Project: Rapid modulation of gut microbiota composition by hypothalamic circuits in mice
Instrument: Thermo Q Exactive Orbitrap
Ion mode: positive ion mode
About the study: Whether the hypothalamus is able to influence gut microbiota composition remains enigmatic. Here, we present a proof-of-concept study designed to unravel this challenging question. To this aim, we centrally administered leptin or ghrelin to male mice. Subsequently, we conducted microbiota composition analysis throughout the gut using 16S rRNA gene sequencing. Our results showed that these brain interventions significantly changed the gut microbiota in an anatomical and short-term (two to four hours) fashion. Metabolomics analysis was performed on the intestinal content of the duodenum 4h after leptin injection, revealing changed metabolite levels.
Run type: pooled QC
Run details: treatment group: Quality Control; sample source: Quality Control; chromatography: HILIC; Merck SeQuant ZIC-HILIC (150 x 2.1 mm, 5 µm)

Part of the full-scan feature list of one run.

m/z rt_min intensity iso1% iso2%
400.2689 6.70 1.2e5 - -
130.5333 6.70 2.8e4 - -
217.1545 6.75 7.4e5 - -
130.0498 6.75 4.2e5 - -
82.7269 6.75 2.0e5 - -
442.3522 6.75 1.7e5 44 -
101.0709 6.75 1.5e5 - -
730.5367 6.75 1.5e5 57 -
146.0963 6.75 1.4e5 - -
730.5719 6.75 6.8e4 - -
256.2632 6.75 6.3e4 - -
853.5616 6.75 6.1e4 - -
84.0596 6.75 4.1e4 - -
180.0878 6.75 3.7e4 - -
480.2773 6.81 8.9e5 33 -
462.2666 6.81 8.0e5 26 -
358.2695 6.81 4.9e5 - -
83.0807 6.81 4.7e5 7 -
105.0698 6.81 3.8e5 - -
440.3370 6.81 3.3e5 24 -
444.3682 6.81 3.1e5 - -
123.0997 6.81 3.0e5 - -
133.3296 6.81 2.1e5 - -
83.0525 6.81 1.8e5 - -
369.3511 6.81 7.8e4 - -
133.5804 6.81 6.8e4 - -
83.0472 6.81 6.2e4 - -
226.6584 6.81 6.0e4 - -
280.2632 6.81 5.6e4 - -
702.5395 6.81 4.0e4 - -
331.2834 6.81 3.6e4 - -
60.0810 6.86 2.2e5 - -
414.3217 6.86 8.4e4 - -
538.2795 6.86 3.2e4 - -
531.3097 6.92 7.7e5 30 -
83.0397 6.92 4.6e5 - -
772.5842 6.92 4.2e5 37 -
416.3367 6.92 3.9e5 - -
302.1958 6.92 3.1e5 - -
220.0637 6.92 2.3e5 - -
